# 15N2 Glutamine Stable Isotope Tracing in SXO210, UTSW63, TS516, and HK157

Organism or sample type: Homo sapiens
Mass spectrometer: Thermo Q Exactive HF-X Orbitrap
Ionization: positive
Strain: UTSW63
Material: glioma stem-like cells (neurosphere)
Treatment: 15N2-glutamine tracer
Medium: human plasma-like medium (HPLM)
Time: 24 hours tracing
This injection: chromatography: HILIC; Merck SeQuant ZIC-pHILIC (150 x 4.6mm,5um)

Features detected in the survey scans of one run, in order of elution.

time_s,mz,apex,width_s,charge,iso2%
355,87.093,1.6e5,8,-,-
355,163.933,5.7e4,16,-,-
355,264.884,4.4e4,7,-,-
355,187.126,3.9e4,19,-,-
355,93.021,3.3e4,15,-,-
355,260.905,3.0e4,11,-,-
355,170.117,2.8e4,12,-,-
355,370.848,2.7e4,15,-,-
355,195.122,2.6e4,7,-,-
357,333.887,5.4e4,11,-,-
357,319.053,4.8e4,13,-,-
357,186.123,4.7e4,26,-,-
357,335.027,4.0e4,13,-,-
357,266.876,3.6e4,11,-,-
357,148.993,3.5e4,15,-,-
357,246.889,2.9e4,42,-,-
357,359.027,2.5e4,20,-,-
358,140.001,4.5e5,6,-,-
358,184.002,8.9e4,11,-,-
358,420.004,5.5e4,9,-,-
358,349.861,4.7e4,9,-,-
358,112.112,4.6e4,26,-,-
358,273.972,3.8e4,15,-,-
358,122.096,3.1e4,39,-,-
358,584.354,2.7e4,11,-,-
359,168.025,1.2e5,8,-,-
359,362.898,8.4e4,7,-,-
359,141.912,8.0e4,11,-,-
359,240.865,7.5e4,8,-,-
359,548.826,6.5e4,6,-,-
359,511.770,5.6e4,6,-,-
359,596.747,5.5e4,6,-,-
359,208.117,4.9e4,9,-,-
359,412.818,4.2e4,5,-,-
359,225.029,4.1e4,9,-,-
359,404.031,4.0e4,11,-,-
359,311.867,3.5e4,7,-,-
359,327.840,3.4e4,7,-,-
359,396.844,3.3e4,5,-,-
359,127.050,2.8e4,15,-,-
359,85.039,2.7e4,25,-,-
359,130.049,2.6e4,19,-,-
360,293.895,3.8e5,7,-,-
360,208.918,3.6e5,8,-,-
360,309.868,3.1e5,8,-,-
360,378.872,2.4e5,7,-,-
360,394.846,2.1e5,7,-,-
360,479.823,1.7e5,6,-,-
360,192.944,1.6e5,9,-,-
360,277.921,1.6e5,7,-,-
360,325.842,1.4e5,8,-,-
360,410.819,1.1e5,8,-,-
360,463.849,1.1e5,7,-,-
360,564.800,1.0e5,6,-,-
360,580.774,9.3e4,6,-,-
360,665.751,4.7e4,6,-,-
360,649.778,4.3e4,6,-,-
360,750.728,3.6e4,6,-,-
360,230.915,3.4e4,14,-,-
360,226.889,3.2e4,5,-,-
360,200.996,2.9e4,8,-,-
360,520.955,2.9e4,6,-,-
360,224.907,2.9e4,13,-,-
360,457.832,2.7e4,6,-,-
360,351.853,2.7e4,9,-,-
360,202.013,2.6e4,9,-,-
360,373.097,2.5e4,27,-,-
360,314.881,2.4e4,9,-,-
361,224.891,1.6e5,9,-,-
361,495.797,1.2e5,7,-,-
361,209.051,5.2e4,12,-,-
361,426.794,4.3e4,7,-,-
361,504.981,3.9e4,8,-,-
361,447.875,3.5e4,5,-,-
361,290.920,3.2e4,11,-,-
361,350.929,3.1e4,7,-,-
361,109.101,2.8e4,18,-,-
361,435.978,2.8e4,9,-,-
361,297.081,2.8e4,29,-,-
361,139.097,2.8e4,12,-,-
361,367.827,2.5e4,8,-,-
362,125.939,3.5e4,12,-,-
362,232.936,3.3e4,12,-,-
362,399.858,3.0e4,9,-,-
362,331.980,2.6e4,6,-,-
362,335.027,2.5e4,12,-,-
364,104.107,1.6e5,32,-,-
364,248.910,6.9e4,13,-,-
364,189.969,3.8e4,7,-,-
364,82.537,3.8e4,7,-,-
364,205.943,3.4e4,21,-,-
364,179.907,2.9e4,19,-,-
364,330.855,2.8e4,7,-,-
364,138.054,2.8e4,15,-,-
364,163.053,2.6e4,13,-,-
365,350.011,3.3e4,11,-,-
365,245.935,2.5e4,11,-,-
366,112.050,8.3e4,12,-,-
366,335.868,2.8e4,8,-,-
366,302.969,2.4e4,7,-,-
